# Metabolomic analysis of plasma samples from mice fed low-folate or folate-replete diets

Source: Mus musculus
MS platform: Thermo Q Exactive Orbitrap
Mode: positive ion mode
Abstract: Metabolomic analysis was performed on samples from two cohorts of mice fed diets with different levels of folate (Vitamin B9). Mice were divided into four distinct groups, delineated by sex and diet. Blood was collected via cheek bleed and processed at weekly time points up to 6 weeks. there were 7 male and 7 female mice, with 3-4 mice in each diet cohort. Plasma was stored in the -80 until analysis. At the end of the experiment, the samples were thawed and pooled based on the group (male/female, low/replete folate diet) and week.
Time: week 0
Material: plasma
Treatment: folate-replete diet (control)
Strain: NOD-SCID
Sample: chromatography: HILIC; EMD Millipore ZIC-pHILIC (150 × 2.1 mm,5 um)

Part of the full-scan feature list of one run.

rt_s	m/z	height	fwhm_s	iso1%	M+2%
550	234.077	8.8e6	16	7	6
550	386.146	4.1e6	9	15	-
550	302.071	3.7e6	9	-	-
550	304.150	1.9e6	9	-	-
551	309.129	3.1e6	10	13	-
555	169.058	1.8e7	5	-	-
555	189.123	3.6e6	12	-	-
555	147.070	1.3e6	6	-	-
556	146.093	1.7e7	9	4	-
556	229.118	7.1e6	12	10	-
556	151.048	3.6e6	10	-	-
556	152.032	2.1e6	9	-	-
556	762.244	1.3e6	17	55	-
557	185.032	1.3e6	10	-	-
557	191.040	1.2e6	7	-	-
558	225.123	6.7e6	10	11	-
558	89.060	1.2e6	412	-	-
559	130.050	3.1e8	14	0	1
559	147.076	2.8e8	14	0	1
559	84.044	2.3e7	14	5	-
559	131.053	1.8e7	15	2	-
559	148.080	1.5e7	14	2	-
559	135.102	9.4e6	89	-	-
559	101.071	8.6e6	14	5	-
559	171.076	5.5e6	15	8	-
561	148.074	2.2e6	14	-	-
562	177.123	1.7e6	14	-	-
562	130.089	1.3e6	13	-	-
562	130.010	1.3e6	16	-	-
562	751.544	1.3e6	10	-	-
562	127.087	1.2e6	13	-	-
563	190.119	9.7e6	12	8	-
563	173.092	3.5e6	13	-	-
569	126.022	3.8e7	14	2	4
569	161.129	1.1e6	20	-	-
570	156.077	2.1e7	26	-	-
570	133.061	4.8e6	10	6	-
570	773.075	1.1e6	12	-	-
571	176.103	1.8e6	10	-	-
571	251.037	1.2e6	12	-	-
578	126.103	1.4e6	47	-	-
578	227.114	1.3e6	12	12	-
583	219.098	4.8e6	11	8	-
583	898.917	2.2e6	18	-	-
586	234.077	5.5e6	20	7	5
586	204.134	1.8e6	19	12	-
586	250.051	1.5e6	16	-	-
587	106.050	8.4e6	9	3	-
587	899.418	1.8e6	16	55	-
587	399.144	1.4e6	13	18	-
587	329.149	1.1e6	8	-	-
589	118.061	1.4e7	9	3	-
589	599.614	2.0e6	20	88	-
589	110.057	1.9e6	9	-	-
589	76.039	1.9e6	9	-	-
589	175.071	1.5e6	9	-	-
591	113.071	3.9e6	5	-	-
596	154.074	7.0e6	12	-	-
596	148.060	6.5e6	11	5	-
596	214.059	3.5e6	15	8	9
596	136.064	2.8e6	11	-	-
596	177.100	1.3e6	13	-	-
596	141.066	1.3e6	13	-	-
597	159.076	1.5e8	13	7	1
597	176.103	1.2e8	13	7	1
597	198.085	3.4e7	14	7	-
597	184.073	1.2e7	19	6	-
597	113.071	7.4e6	9	6	-
597	116.071	2.3e6	14	-	-
597	115.087	2.1e6	8	-	-
597	70.065	1.8e6	12	-	-
597	114.055	1.5e6	12	-	-
597	220.067	1.4e6	13	-	-
598	373.180	1.8e6	11	15	-
601	95.060	1.2e6	127	-	-
604	139.055	1.9e6	5	-	-
605	162.076	4.5e6	11	7	4
605	144.066	2.4e6	9	-	-
606	139.055	2.6e6	7	-	-
610	144.982	4.6e6	149	-	-
613	104.107	1.8e7	5	-	-
617	90.091	1.2e6	20	-	-
618	104.107	7.1e7	6	-	-
619	276.119	2.1e7	12	10	1
619	298.101	3.2e6	11	9	-
620	212.043	3.0e6	11	-	-
622	104.107	7.9e7	8	0	-
622	205.082	5.0e6	11	8	-
622	105.110	4.4e6	13	5	-
624	305.145	4.2e6	12	13	-
625	176.067	1.3e6	9	-	-
629	146.980	2.0e6	144	-	-
631	265.112	1.4e6	25	-	-
632	135.102	8.4e6	28	-	-
632	309.165	1.1e6	20	-	-
636	250.051	1.4e6	40	8	-
637	235.092	2.8e6	12	9	-
638	263.013	2.2e6	11	6	9
638	271.027	1.6e6	11	-	-
639	241.031	5.9e6	13	6	10
641	249.045	4.4e6	12	-	-
644	276.155	4.9e6	7	13	-
644	247.140	2.6e6	7	8	26
644	219.134	1.7e6	7	-	-
645	262.103	2.2e6	8	9	-
671	337.171	4.5e6	12	13	-
681	175.144	3.9e6	18	8	-
687	203.150	1.2e7	15	9	-
689	221.149	2.1e6	14	-	-
694	427.095	1.1e7	12	16	9
694	449.077	2.1e6	12	14	-
697	147.113	3.0e6	18	6	-
699	370.073	2.8e6	11	14	8
699	277.103	1.2e6	10	11	-
700	304.161	1.1e7	11	11	1
701	276.155	4.0e6	11	13	-
714	309.165	2.0e6	32	-	-
724	613.158	2.9e6	12	23	9
724	234.077	2.7e6	56	8	-
724	307.083	1.2e6	12	26	-
725	619.165	1.9e6	11	18	9
733	189.160	6.7e6	14	10	-
750	215.016	9.0e6	8	8	-
751	160.076	3.3e6	34	11	-
753	191.139	8.6e6	13	8	-
755	133.097	1.5e7	18	5	-
755	116.071	1.2e7	18	6	-
755	115.087	3.2e6	18	-	-
762	189.135	3.4e6	20	8	-
762	156.077	1.3e6	45	-	-
768	137.071	1.8e6	20	8	-
770	247.166	2.4e6	151	-	-
773	161.128	3.1e7	18	8	1
773	130.086	6.0e6	18	7	-
773	372.216	1.6e6	17	15	-
787	234.077	2.7e6	52	7	-
811	155.127	3.3e6	6	-	-
812	169.095	3.3e6	23	-	-
813	191.077	1.9e6	27	-	-
814	147.113	4.6e7	22	0	-
814	130.086	3.6e7	22	0	1
814	148.116	3.0e6	21	-	-
815	84.081	3.7e6	21	-	-
815	131.090	2.6e6	21	3	-
815	129.102	1.6e6	12	6	-
818	155.127	4.3e6	16	-	-
819	137.103	3.2e6	21	-	-
844	219.083	1.2e6	24	8	-
847	175.119	1.7e8	22	7	-
847	197.101	2.8e6	22	-	-
847	130.097	2.1e6	18	6	-
847	371.212	1.4e6	14	-	-
848	158.092	2.8e6	23	7	-
848	176.116	2.6e6	20	5	-
849	386.206	2.0e6	18	-	-
850	185.127	2.0e7	23	-	-
850	175.127	1.3e6	20	-	-
972	175.119	2.9e6	53	-	-
989	128.953	1.1e6	18	-	-
997	135.102	9.0e6	424	-	-
997	144.982	2.1e6	208	-	-
997	118.086	1.2e6	170	-	-
998	212.095	4.3e7	177	7	5
998	73.065	1.2e6	236	-	-
1052	250.051	2.3e6	118	-	-
1066	234.077	6.9e6	173	7	5
1067	166.975	1.2e6	30	-	-
1072	130.958	2.6e6	7	-	-
1073	128.948	2.8e6	10	-	-
1073	128.991	1.4e6	18	-	-
1074	499.828	2.2e6	14	-	-
1074	380.899	1.5e6	17	-	-
1074	413.860	1.3e6	15	-	-
1074	623.828	1.2e6	15	-	-
1075	318.900	9.5e6	18	5	-
1075	157.084	5.1e6	20	8	-
1075	213.146	2.9e6	20	-	-
1075	354.895	2.6e6	16	-	-
1075	632.846	2.1e6	16	10	7
1075	605.792	1.6e6	13	-	-
1075	760.791	1.4e6	15	-	-
1075	561.828	1.4e6	14	-	-
1076	128.953	4.2e8	21	1	-
1076	234.918	1.0e8	18	3	1
1076	168.946	3.2e7	20	2	1
1076	446.846	2.5e7	16	5	2
1076	208.938	7.1e6	18	-	-
1076	314.902	6.8e6	17	3	2
1076	296.918	4.7e6	18	5	-
1076	636.792	3.6e6	15	11	-
1076	676.809	3.6e6	14	9	-
1076	420.867	3.1e6	16	5	-
1076	698.791	2.6e6	14	7	-
1076	764.737	2.5e6	13	7	-
1076	698.765	2.1e6	15	9	22
1076	738.810	1.8e6	15	12	-
1076	435.855	1.8e6	13	-	-
1076	581.837	1.7e6	10	11	-
1076	466.841	1.6e6	12	-	-
1076	782.773	1.6e6	14	-	-
1076	212.936	1.5e6	18	-	-
1076	906.775	1.4e6	15	-	-
1078	274.910	1.0e8	17	2	2
1078	340.882	5.2e7	17	4	2
1078	380.874	3.3e7	16	5	3
1078	486.838	1.4e7	15	5	6
1078	552.811	1.4e7	15	6	3
1078	424.864	9.9e6	15	6	-
1078	402.882	9.0e6	17	6	2
1078	508.846	6.3e6	15	7	-
1078	658.774	6.0e6	14	9	5
1078	592.803	6.0e6	15	6	15
1078	530.829	4.8e6	15	8	-
1078	570.846	4.6e6	15	8	-
1078	486.864	4.4e6	17	-	-
1078	592.828	4.4e6	15	8	3
1078	654.828	3.3e6	15	13	5
1078	548.865	2.1e6	15	-	-
1078	398.884	1.9e6	15	-	-
1078	720.773	1.9e6	15	-	-
1078	541.820	1.7e6	13	-	-
1078	716.828	1.7e6	15	-	-
1078	822.792	1.5e6	14	15	-
1078	625.785	1.5e6	14	-	-
1078	804.757	1.5e6	14	-	-
1078	539.847	1.4e6	12	-	-
1078	519.839	1.4e6	13	-	-
1078	393.863	1.2e6	14	-	-
1078	550.838	1.2e6	16	-	-
1078	678.768	1.2e6	13	-	-
1079	358.892	4.8e6	17	-	-
1079	212.033	3.7e6	28	-	-
1079	614.809	3.6e6	15	11	-
1079	464.882	3.5e6	18	9	-
1080	252.928	4.7e6	20	-	-
1080	128.957	2.5e6	16	-	-
1083	128.949	2.0e6	6	-	-
1083	128.993	1.1e6	16	-	-
1091	144.982	1.9e6	110	-	-
1093	135.102	9.3e6	121	-	-
1094	324.908	1.2e6	12	-	-
1095	258.936	1.6e6	13	-	-
1096	112.980	2.3e6	12	-	-
1097	160.901	1.8e6	4	-	-
1097	250.892	1.2e6	12	-	-
1097	290.884	1.1e6	16	-	-
1100	144.928	1.2e7	17	1	8
1103	78.956	1.4e6	16	-	-
1106	160.901	1.2e7	16	1	15
1107	250.051	1.1e7	60	-	-
1108	176.875	7.3e6	12	1	22
1108	94.930	3.3e6	14	-	-
1109	243.981	1.7e6	23	-	-
1140	118.086	1.2e6	66	-	-
1147	128.954	2.9e6	75	-	-
1176	213.098	3.5e6	86	-	-
1176	171.113	1.4e6	114	-	-
1177	118.086	1.2e6	45	-	-
1190	214.091	2.1e6	86	-	-
